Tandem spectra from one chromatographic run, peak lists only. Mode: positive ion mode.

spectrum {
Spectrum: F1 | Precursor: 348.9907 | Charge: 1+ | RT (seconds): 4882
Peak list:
187.034 [7]
191.173 [10]
195.157 [11]
232.972 [7]
247.237 [16]
261.187 [8]
267.005 [32]
285.187 [9]
288.281 [11]
289.250 [28]
290.133 [7]
291.263 [18]
292.292 [9]
305.266 [13]
308.035 [9]
330.288 [9]
331.223 [100]
332.328 [14]
}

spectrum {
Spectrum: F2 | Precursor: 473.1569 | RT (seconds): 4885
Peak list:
103.075 [9]
104.991 [8]
116.968 [21]
181.082 [5]
195.036 [100]
237.083 [19]
267.118 [5]
296.941 [8]
305.094 [14]
319.107 [4]
361.155 [45]
415.695 [4]
417.217 [58]
}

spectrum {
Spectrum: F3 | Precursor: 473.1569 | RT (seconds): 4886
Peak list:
194.955 [8]
237.023 [100]
385.417 [4]
388.156 [6]
391.068 [8]
413.205 [13]
414.408 [7]
415.224 [9]
416.356 [4]
417.241 [66]
437.483 [5]
454.336 [6]
455.307 [30]
456.268 [9]
}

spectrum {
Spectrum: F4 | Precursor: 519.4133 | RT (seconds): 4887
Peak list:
213.171 [5]
387.320 [7]
431.213 [13]
434.288 [13]
435.190 [10]
437.197 [13]
445.359 [10]
457.437 [6]
459.220 [35]
460.405 [12]
461.331 [24]
462.182 [13]
475.494 [5]
476.552 [8]
477.326 [6]
483.486 [12]
501.481 [100]
502.520 [31]
}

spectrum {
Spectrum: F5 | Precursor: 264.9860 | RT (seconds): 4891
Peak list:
221.992 [8]
222.976 [100]
223.978 [24]
247.241 [8]
264.986 [80]
}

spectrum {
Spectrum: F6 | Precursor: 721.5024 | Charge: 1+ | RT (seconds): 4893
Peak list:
184.037 [21]
367.223 [14]
533.386 [15]
633.471 [16]
636.146 [44]
637.227 [15]
639.409 [22]
647.216 [16]
661.453 [100]
662.550 [19]
663.505 [55]
677.595 [18]
679.351 [19]
685.642 [27]
686.688 [13]
702.857 [34]
703.683 [94]
704.625 [44]
}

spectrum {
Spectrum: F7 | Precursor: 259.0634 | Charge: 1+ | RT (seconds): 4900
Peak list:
115.031 [7]
120.995 [8]
145.112 [7]
156.924 [46]
177.131 [8]
185.087 [7]
187.184 [8]
199.113 [29]
199.995 [8]
201.079 [14]
213.164 [9]
215.111 [10]
217.071 [99]
223.155 [7]
229.063 [6]
231.208 [12]
241.084 [100]
242.200 [20]
}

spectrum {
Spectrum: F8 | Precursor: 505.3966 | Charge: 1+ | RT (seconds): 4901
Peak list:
347.134 [4]
420.212 [15]
421.155 [12]
423.190 [16]
443.661 [5]
445.359 [33]
447.282 [19]
448.202 [8]
459.501 [5]
461.272 [8]
463.319 [8]
464.499 [7]
469.536 [5]
475.494 [5]
486.788 [12]
487.460 [100]
488.444 [31]
496.979 [48]
}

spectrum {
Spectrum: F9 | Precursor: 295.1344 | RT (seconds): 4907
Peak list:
123.080 [8]
137.072 [9]
149.124 [7]
159.138 [5]
177.097 [5]
179.051 [18]
197.140 [5]
221.198 [10]
235.110 [23]
236.157 [10]
237.156 [32]
249.310 [10]
253.143 [10]
259.266 [16]
267.247 [10]
276.337 [7]
277.205 [100]
278.295 [18]
}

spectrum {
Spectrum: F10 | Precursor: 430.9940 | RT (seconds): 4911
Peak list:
98.984 [100]
104.992 [71]
208.953 [48]
210.950 [19]
311.294 [38]
312.298 [8]
318.926 [4]
320.919 [7]
342.017 [4]
343.017 [8]
346.692 [5]
364.868 [6]
}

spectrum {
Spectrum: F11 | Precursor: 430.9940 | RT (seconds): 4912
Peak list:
105.024 [16]
237.126 [24]
312.325 [16]
318.926 [53]
320.892 [100]
341.182 [9]
343.213 [21]
346.135 [12]
348.995 [45]
370.258 [13]
371.260 [40]
372.309 [14]
373.138 [24]
387.248 [10]
395.401 [11]
412.441 [30]
413.349 [74]
414.357 [23]
}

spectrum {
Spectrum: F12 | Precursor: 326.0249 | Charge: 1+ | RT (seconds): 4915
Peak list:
98.984 [11]
223.994 [31]
224.978 [58]
233.036 [5]
249.974 [15]
266.005 [15]
266.986 [100]
267.009 [24]
267.992 [8]
}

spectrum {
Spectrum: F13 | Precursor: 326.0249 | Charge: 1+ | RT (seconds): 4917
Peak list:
133.072 [4]
137.098 [6]
183.052 [6]
197.095 [11]
245.057 [8]
250.975 [27]
253.227 [5]
267.016 [100]
268.151 [5]
269.125 [7]
285.298 [8]
308.255 [6]
309.214 [24]
310.303 [5]
}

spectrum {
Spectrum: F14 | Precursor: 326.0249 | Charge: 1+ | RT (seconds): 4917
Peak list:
223.978 [7]
224.978 [33]
266.005 [39]
266.989 [100]
}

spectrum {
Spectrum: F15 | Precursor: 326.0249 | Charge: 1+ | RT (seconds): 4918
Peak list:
193.073 [6]
194.112 [4]
252.185 [5]
265.070 [8]
265.954 [100]
266.964 [29]
268.147 [7]
280.217 [5]
284.128 [7]
289.236 [4]
290.205 [7]
307.266 [15]
308.227 [34]
309.174 [10]
}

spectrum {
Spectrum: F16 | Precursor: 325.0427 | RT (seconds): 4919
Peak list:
123.071 [5]
137.073 [6]
181.068 [10]
183.137 [5]
193.080 [8]
209.169 [5]
243.103 [10]
251.119 [8]
263.226 [5]
264.107 [6]
265.039 [100]
266.042 [21]
267.149 [21]
279.318 [7]
283.253 [5]
289.353 [6]
306.280 [13]
307.268 [81]
}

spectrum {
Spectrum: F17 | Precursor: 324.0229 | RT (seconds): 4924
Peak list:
222.976 [19]
238.999 [5]
264.003 [46]
264.986 [100]
}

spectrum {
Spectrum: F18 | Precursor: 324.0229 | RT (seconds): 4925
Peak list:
179.028 [10]
179.974 [14]
196.062 [8]
236.119 [11]
239.174 [18]
242.047 [7]
263.151 [13]
264.019 [100]
264.993 [67]
266.061 [30]
278.234 [10]
282.140 [17]
287.223 [9]
289.240 [9]
295.239 [9]
305.224 [57]
306.197 [97]
307.181 [22]
}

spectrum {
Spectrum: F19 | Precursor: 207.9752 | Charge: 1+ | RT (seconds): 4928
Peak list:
107.102 [17]
108.113 [9]
123.095 [24]
125.102 [35]
140.929 [8]
148.071 [17]
149.161 [29]
150.154 [12]
162.053 [36]
164.132 [26]
165.022 [21]
166.113 [86]
166.976 [45]
179.211 [31]
181.004 [7]
189.895 [100]
191.114 [59]
193.107 [14]
}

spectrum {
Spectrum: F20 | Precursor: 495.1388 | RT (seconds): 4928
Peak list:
259.064 [100]
383.140 [12]
439.202 [45]
}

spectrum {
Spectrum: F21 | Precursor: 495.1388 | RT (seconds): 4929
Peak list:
259.019 [100]
383.205 [6]
409.929 [4]
413.271 [9]
435.271 [9]
437.221 [7]
439.235 [89]
476.415 [7]
477.365 [24]
478.425 [4]
}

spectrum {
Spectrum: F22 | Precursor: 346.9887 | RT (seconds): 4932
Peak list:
93.899 [16]
104.992 [100]
161.022 [20]
205.926 [18]
207.958 [22]
216.825 [18]
232.139 [19]
234.898 [17]
286.980 [75]
295.119 [18]
327.927 [18]
}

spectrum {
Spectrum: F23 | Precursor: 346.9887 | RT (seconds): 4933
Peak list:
186.992 [20]
209.049 [7]
249.195 [10]
255.214 [7]
265.005 [20]
273.127 [11]
285.148 [11]
287.111 [25]
288.207 [7]
289.056 [30]
290.177 [8]
301.272 [19]
303.206 [15]
304.217 [12]
305.073 [16]
306.008 [10]
329.149 [100]
330.139 [33]
}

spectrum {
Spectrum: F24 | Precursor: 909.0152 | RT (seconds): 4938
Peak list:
605.736 [5]
607.622 [8]
608.721 [5]
625.578 [24]
626.651 [8]
627.604 [24]
635.825 [7]
649.735 [6]
683.107 [5]
823.938 [8]
824.649 [21]
827.472 [9]
848.782 [16]
849.772 [50]
850.965 [100]
873.301 [11]
890.899 [21]
891.942 [25]
}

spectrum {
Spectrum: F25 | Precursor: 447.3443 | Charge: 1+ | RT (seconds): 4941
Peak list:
85.041 [30]
99.040 [25]
141.010 [94]
148.928 [10]
289.149 [100]
307.158 [43]
429.398 [8]
431.116 [4]
}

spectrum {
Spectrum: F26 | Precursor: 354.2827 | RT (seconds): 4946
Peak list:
103.038 [100]
175.066 [55]
294.210 [5]
295.224 [4]
336.284 [21]
337.253 [31]
}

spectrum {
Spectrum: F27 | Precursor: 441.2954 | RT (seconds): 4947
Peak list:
195.129 [12]
250.947 [11]
259.117 [22]
295.235 [14]
309.250 [20]
311.185 [25]
315.306 [31]
353.327 [24]
357.277 [21]
359.202 [33]
367.379 [22]
381.218 [100]
383.262 [38]
385.335 [12]
399.258 [12]
405.316 [16]
423.476 [93]
424.337 [26]
}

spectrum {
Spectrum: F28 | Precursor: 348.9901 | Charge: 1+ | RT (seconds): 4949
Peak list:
153.069 [7]
187.084 [6]
195.133 [18]
209.198 [5]
232.065 [5]
233.207 [9]
261.223 [7]
267.065 [16]
275.239 [5]
287.354 [5]
289.267 [22]
291.187 [25]
303.083 [11]
306.050 [7]
307.278 [10]
313.200 [6]
331.187 [100]
332.272 [8]
}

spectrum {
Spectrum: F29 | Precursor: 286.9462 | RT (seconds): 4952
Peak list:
104.992 [100]
177.067 [15]
205.043 [4]
}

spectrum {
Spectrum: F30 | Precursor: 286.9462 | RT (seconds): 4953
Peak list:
105.005 [100]
151.091 [6]
155.161 [8]
177.113 [17]
191.114 [6]
205.103 [23]
213.190 [5]
226.212 [12]
227.046 [23]
229.051 [17]
243.119 [6]
244.086 [8]
245.143 [18]
251.227 [6]
259.292 [14]
268.206 [20]
269.147 [37]
270.153 [15]
}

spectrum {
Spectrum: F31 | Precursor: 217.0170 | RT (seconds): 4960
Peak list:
59.075 [7]
114.085 [6]
115.065 [6]
146.981 [7]
155.049 [33]
157.000 [100]
157.942 [10]
172.992 [50]
173.930 [6]
175.037 [12]
189.122 [16]
199.078 [50]
}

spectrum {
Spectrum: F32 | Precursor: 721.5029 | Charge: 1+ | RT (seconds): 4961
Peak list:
184.062 [19]
465.077 [14]
469.339 [18]
559.569 [12]
617.499 [20]
636.275 [43]
637.227 [25]
639.444 [20]
640.326 [18]
645.596 [12]
660.882 [19]
661.549 [94]
662.590 [25]
663.469 [58]
680.379 [14]
685.830 [13]
703.549 [100]
704.427 [50]
}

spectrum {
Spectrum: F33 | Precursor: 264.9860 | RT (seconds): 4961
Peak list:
221.992 [8]
222.976 [100]
223.978 [23]
247.241 [7]
264.986 [76]
}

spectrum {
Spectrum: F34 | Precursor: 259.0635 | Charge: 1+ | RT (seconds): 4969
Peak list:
106.992 [7]
114.976 [11]
152.045 [6]
156.952 [51]
159.103 [5]
163.164 [5]
176.953 [29]
189.006 [6]
199.145 [50]
213.098 [9]
215.130 [16]
216.097 [12]
217.064 [100]
218.111 [7]
231.238 [5]
240.244 [24]
241.190 [47]
242.143 [31]
}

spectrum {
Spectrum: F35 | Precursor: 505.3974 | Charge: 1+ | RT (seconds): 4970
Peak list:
333.310 [6]
337.303 [4]
361.296 [5]
399.315 [5]
420.224 [5]
421.081 [7]
423.094 [16]
443.535 [4]
445.328 [38]
447.290 [18]
448.032 [4]
449.549 [4]
461.426 [11]
469.312 [9]
486.894 [9]
487.505 [100]
488.468 [17]
497.086 [25]
}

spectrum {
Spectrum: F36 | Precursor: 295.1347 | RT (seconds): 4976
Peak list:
123.121 [7]
179.064 [11]
181.110 [4]
193.061 [5]
207.081 [7]
213.120 [5]
221.191 [8]
222.092 [4]
235.157 [28]
237.058 [35]
249.155 [10]
251.159 [5]
253.102 [8]
259.167 [7]
267.261 [12]
276.242 [8]
277.244 [100]
278.256 [13]
}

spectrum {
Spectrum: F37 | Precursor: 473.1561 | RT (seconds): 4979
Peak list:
95.085 [4]
103.075 [8]
104.992 [7]
116.968 [14]
195.035 [100]
211.093 [6]
217.017 [5]
237.082 [24]
267.120 [5]
296.941 [9]
305.094 [6]
320.968 [6]
361.156 [47]
417.218 [56]
}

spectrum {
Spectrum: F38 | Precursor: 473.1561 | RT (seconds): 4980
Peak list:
195.011 [5]
237.050 [100]
286.963 [4]
369.223 [5]
385.237 [6]
388.095 [5]
388.991 [4]
391.231 [6]
399.253 [5]
413.043 [17]
413.950 [5]
415.122 [11]
417.243 [93]
429.223 [5]
454.332 [10]
455.359 [33]
456.355 [12]
}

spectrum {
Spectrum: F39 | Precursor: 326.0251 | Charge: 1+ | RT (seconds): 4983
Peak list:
223.978 [7]
224.978 [34]
266.005 [42]
266.988 [100]
}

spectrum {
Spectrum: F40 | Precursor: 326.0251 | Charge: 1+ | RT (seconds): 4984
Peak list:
263.301 [5]
265.139 [9]
266.038 [100]
267.126 [31]
268.263 [6]
282.271 [5]
283.188 [4]
284.193 [5]
290.259 [6]
291.232 [4]
307.248 [26]
308.328 [28]
309.214 [16]
}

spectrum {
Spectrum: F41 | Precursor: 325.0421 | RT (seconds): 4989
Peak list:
181.084 [7]
193.138 [9]
209.201 [5]
211.118 [6]
237.152 [7]
243.166 [5]
251.209 [6]
263.332 [8]
265.059 [100]
266.035 [31]
267.078 [33]
279.333 [6]
282.214 [6]
283.277 [5]
289.341 [9]
306.255 [14]
307.257 [83]
308.253 [8]
}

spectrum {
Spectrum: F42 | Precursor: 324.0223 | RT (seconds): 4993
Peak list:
179.017 [17]
180.106 [10]
225.146 [8]
239.106 [20]
251.148 [10]
261.239 [8]
263.269 [18]
264.077 [63]
265.030 [62]
266.198 [23]
278.264 [10]
281.179 [8]
282.215 [15]
288.342 [9]
295.236 [7]
305.282 [53]
306.283 [100]
307.173 [21]
}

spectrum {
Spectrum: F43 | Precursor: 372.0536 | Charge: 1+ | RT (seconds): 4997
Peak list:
120.982 [8]
138.992 [12]
148.988 [5]
228.901 [100]
315.010 [27]
}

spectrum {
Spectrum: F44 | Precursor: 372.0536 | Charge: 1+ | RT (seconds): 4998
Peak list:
287.060 [7]
290.022 [5]
291.048 [5]
313.963 [100]
314.985 [11]
354.373 [7]
355.337 [4]
}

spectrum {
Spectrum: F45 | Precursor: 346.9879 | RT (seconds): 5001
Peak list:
91.907 [18]
104.992 [100]
123.080 [31]
147.179 [18]
180.132 [18]
184.987 [29]
203.109 [20]
207.168 [19]
217.909 [17]
246.115 [19]
286.976 [51]
}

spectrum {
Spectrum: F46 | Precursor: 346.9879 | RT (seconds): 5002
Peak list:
132.980 [8]
186.950 [16]
235.059 [8]
262.063 [12]
265.008 [28]
275.160 [7]
285.274 [11]
287.079 [43]
289.004 [36]
301.252 [14]
303.264 [18]
304.121 [9]
304.911 [14]
311.322 [11]
319.237 [8]
328.176 [17]
329.215 [100]
330.214 [8]
}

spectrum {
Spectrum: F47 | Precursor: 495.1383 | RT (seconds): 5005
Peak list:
259.025 [100]
383.253 [4]
413.156 [9]
435.262 [13]
437.246 [5]
439.218 [84]
476.414 [7]
477.376 [19]
}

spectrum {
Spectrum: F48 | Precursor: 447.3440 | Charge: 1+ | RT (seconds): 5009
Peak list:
85.028 [25]
99.026 [22]
141.040 [79]
148.962 [8]
289.106 [100]
307.188 [34]
429.283 [7]
}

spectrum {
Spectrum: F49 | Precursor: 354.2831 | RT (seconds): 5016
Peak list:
102.992 [100]
175.041 [54]
269.157 [4]
295.154 [6]
336.316 [21]
337.332 [36]
}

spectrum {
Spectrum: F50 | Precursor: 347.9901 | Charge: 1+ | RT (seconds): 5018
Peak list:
104.992 [83]
123.115 [38]
184.985 [100]
207.195 [26]
236.118 [25]
288.983 [79]
331.172 [39]
331.243 [43]
339.793 [31]
}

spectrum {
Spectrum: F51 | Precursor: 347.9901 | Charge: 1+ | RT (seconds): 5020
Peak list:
121.067 [6]
123.014 [6]
178.963 [6]
203.019 [5]
208.141 [6]
247.195 [8]
261.198 [11]
266.938 [19]
289.275 [31]
291.143 [18]
303.304 [8]
305.217 [16]
306.213 [11]
307.173 [9]
314.261 [10]
330.249 [11]
331.319 [100]
332.336 [16]
}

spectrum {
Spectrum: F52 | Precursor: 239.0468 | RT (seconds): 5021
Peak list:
116.968 [64]
117.971 [29]
138.000 [47]
162.000 [22]
179.027 [53]
180.995 [27]
182.153 [14]
195.036 [42]
196.039 [100]
196.169 [5]
197.040 [54]
}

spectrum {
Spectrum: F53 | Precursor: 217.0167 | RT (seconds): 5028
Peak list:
114.038 [10]
115.059 [8]
133.053 [5]
154.977 [27]
156.989 [100]
157.868 [11]
173.154 [47]
175.111 [13]
198.196 [8]
199.066 [47]
}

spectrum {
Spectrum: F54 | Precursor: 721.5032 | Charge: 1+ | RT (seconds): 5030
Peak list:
184.020 [20]
469.385 [15]
484.865 [15]
617.111 [15]
636.335 [31]
637.198 [20]
639.660 [15]
658.509 [16]
660.799 [27]
661.626 [73]
662.930 [46]
663.826 [38]
677.553 [20]
685.696 [28]
686.645 [14]
702.720 [18]
703.690 [100]
704.526 [55]
}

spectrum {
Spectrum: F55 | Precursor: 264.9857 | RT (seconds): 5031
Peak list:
221.992 [8]
222.976 [100]
223.978 [27]
247.241 [5]
264.986 [45]
}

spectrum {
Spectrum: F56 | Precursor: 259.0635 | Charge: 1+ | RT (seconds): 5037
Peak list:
123.054 [7]
156.954 [40]
161.167 [7]
174.079 [17]
177.081 [14]
181.044 [15]
185.135 [9]
199.131 [21]
201.154 [24]
212.150 [7]
213.152 [12]
215.007 [11]
216.952 [100]
223.230 [7]
231.077 [7]
240.163 [11]
241.168 [65]
242.098 [25]
}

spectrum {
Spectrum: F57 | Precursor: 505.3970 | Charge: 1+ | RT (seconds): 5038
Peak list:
417.397 [9]
420.210 [8]
421.033 [6]
423.258 [14]
424.087 [5]
431.179 [5]
443.478 [12]
445.300 [28]
446.219 [6]
447.254 [23]
448.395 [9]
462.541 [5]
463.421 [7]
470.404 [7]
487.481 [100]
488.478 [26]
496.391 [6]
497.213 [46]
}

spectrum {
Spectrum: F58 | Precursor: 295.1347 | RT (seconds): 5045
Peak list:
123.049 [8]
157.155 [5]
177.163 [4]
179.074 [17]
193.139 [6]
207.187 [11]
217.240 [5]
221.122 [5]
235.144 [26]
236.057 [6]
237.118 [29]
249.201 [9]
251.000 [6]
253.182 [5]
259.290 [9]
277.211 [100]
278.262 [11]
}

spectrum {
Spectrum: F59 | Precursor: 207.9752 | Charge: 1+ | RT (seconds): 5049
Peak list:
110.021 [18]
122.083 [21]
125.040 [61]
126.138 [14]
137.101 [15]
148.152 [35]
149.145 [37]
161.173 [19]
162.133 [21]
164.164 [17]
165.194 [33]
166.020 [58]
166.832 [46]
177.857 [13]
179.904 [35]
189.162 [14]
190.047 [100]
191.134 [59]
}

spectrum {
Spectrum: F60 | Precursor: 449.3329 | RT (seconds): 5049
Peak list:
97.095 [35]
97.100 [33]
149.023 [100]
179.026 [89]
224.783 [35]
238.996 [38]
266.986 [57]
365.741 [49]
389.219 [42]
423.989 [39]
}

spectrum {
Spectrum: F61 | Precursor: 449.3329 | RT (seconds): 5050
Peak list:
85.062 [15]
141.171 [21]
142.109 [25]
289.335 [10]
290.235 [21]
291.195 [28]
308.195 [19]
309.254 [13]
361.347 [12]
365.136 [11]
367.146 [20]
375.367 [10]
389.182 [63]
390.116 [11]
391.266 [38]
413.326 [13]
431.399 [100]
432.350 [25]
}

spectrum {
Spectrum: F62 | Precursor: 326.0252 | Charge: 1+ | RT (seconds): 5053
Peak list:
98.984 [12]
163.034 [4]
223.994 [30]
224.978 [57]
233.035 [6]
249.974 [12]
266.005 [11]
266.986 [100]
267.010 [24]
267.993 [7]
}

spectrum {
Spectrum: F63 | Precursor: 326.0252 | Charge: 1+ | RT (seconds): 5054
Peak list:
123.002 [5]
133.049 [5]
137.010 [7]
197.057 [12]
245.037 [10]
250.971 [27]
253.205 [7]
266.984 [100]
268.175 [7]
269.084 [5]
285.248 [8]
308.215 [8]
309.231 [25]
310.329 [6]
}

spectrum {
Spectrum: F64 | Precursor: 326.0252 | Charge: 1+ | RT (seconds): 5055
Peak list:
237.160 [4]
263.212 [8]
266.025 [100]
266.988 [33]
268.078 [6]
280.302 [5]
289.306 [5]
291.273 [6]
298.286 [5]
307.249 [27]
308.257 [42]
309.270 [14]
}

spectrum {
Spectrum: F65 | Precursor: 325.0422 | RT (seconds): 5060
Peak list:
123.047 [5]
180.973 [10]
193.072 [7]
211.125 [5]
237.143 [7]
242.983 [11]
251.161 [7]
263.150 [8]
264.093 [13]
264.970 [100]
265.990 [28]
267.132 [25]
279.291 [6]
283.178 [9]
289.201 [20]
306.222 [27]
307.213 [94]
308.227 [6]
}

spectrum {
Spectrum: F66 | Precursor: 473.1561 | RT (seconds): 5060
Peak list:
103.075 [6]
104.992 [9]
116.968 [6]
195.036 [68]
237.082 [51]
255.123 [5]
320.968 [6]
361.157 [28]
417.218 [100]
}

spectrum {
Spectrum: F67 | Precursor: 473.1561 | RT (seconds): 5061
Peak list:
195.041 [9]
237.032 [100]
388.221 [6]
389.051 [6]
391.044 [8]
413.254 [10]
415.058 [16]
416.274 [5]
417.246 [73]
431.186 [5]
437.319 [6]
454.419 [9]
455.383 [33]
456.245 [8]
}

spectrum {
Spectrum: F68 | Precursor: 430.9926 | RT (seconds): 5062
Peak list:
98.984 [100]
104.992 [82]
184.986 [5]
208.953 [56]
210.949 [22]
311.294 [61]
312.298 [9]
316.920 [4]
318.918 [5]
320.920 [6]
343.017 [10]
361.025 [5]
}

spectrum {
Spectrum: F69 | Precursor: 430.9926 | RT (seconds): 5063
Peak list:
104.979 [27]
208.928 [11]
237.006 [25]
259.089 [13]
287.031 [12]
311.306 [90]
312.335 [26]
318.866 [65]
320.901 [100]
343.171 [27]
346.117 [16]
349.064 [53]
369.265 [10]
371.311 [34]
372.358 [14]
373.231 [21]
412.333 [20]
413.285 [78]
}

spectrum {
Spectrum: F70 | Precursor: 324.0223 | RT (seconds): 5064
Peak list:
123.109 [8]
175.195 [9]
179.044 [13]
180.037 [8]
235.082 [12]
239.056 [11]
264.104 [79]
265.044 [50]
266.145 [11]
267.176 [8]
278.246 [12]
282.178 [11]
287.254 [8]
289.317 [8]
296.254 [8]
305.270 [59]
306.223 [100]
307.255 [29]
}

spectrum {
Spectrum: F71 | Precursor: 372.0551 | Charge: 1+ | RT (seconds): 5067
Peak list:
286.903 [9]
289.969 [6]
312.158 [5]
313.340 [5]
313.995 [100]
315.072 [12]
354.273 [10]
355.326 [6]
}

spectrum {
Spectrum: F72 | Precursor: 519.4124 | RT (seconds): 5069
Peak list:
99.038 [44]
99.040 [44]
109.100 [100]
173.092 [46]
173.181 [70]
181.086 [56]
195.098 [77]
244.040 [48]
263.900 [46]
434.786 [60]
}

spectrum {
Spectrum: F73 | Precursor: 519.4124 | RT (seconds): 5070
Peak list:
253.149 [6]
371.194 [5]
383.375 [6]
433.458 [6]
434.292 [8]
435.087 [10]
437.063 [17]
438.088 [5]
445.380 [14]
457.506 [11]
459.392 [35]
460.512 [12]
461.249 [29]
462.367 [6]
475.452 [10]
476.144 [7]
501.511 [100]
502.368 [16]
}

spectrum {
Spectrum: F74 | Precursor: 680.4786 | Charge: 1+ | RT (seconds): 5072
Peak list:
594.663 [9]
595.341 [30]
596.221 [15]
599.195 [10]
618.547 [14]
619.899 [21]
620.733 [20]
621.669 [17]
622.521 [17]
623.164 [16]
624.421 [28]
635.641 [9]
636.518 [11]
637.557 [10]
644.661 [14]
645.634 [14]
662.531 [100]
663.500 [68]
}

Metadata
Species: Homo sapiens
Mass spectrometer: LTQ Orbitrap Velos
Method: lipidomics, positive mode
Treatment: MERS-CoV delta16 mutant infection
Time: 24 hours
Material: Calu-3 2B4 cells
Study: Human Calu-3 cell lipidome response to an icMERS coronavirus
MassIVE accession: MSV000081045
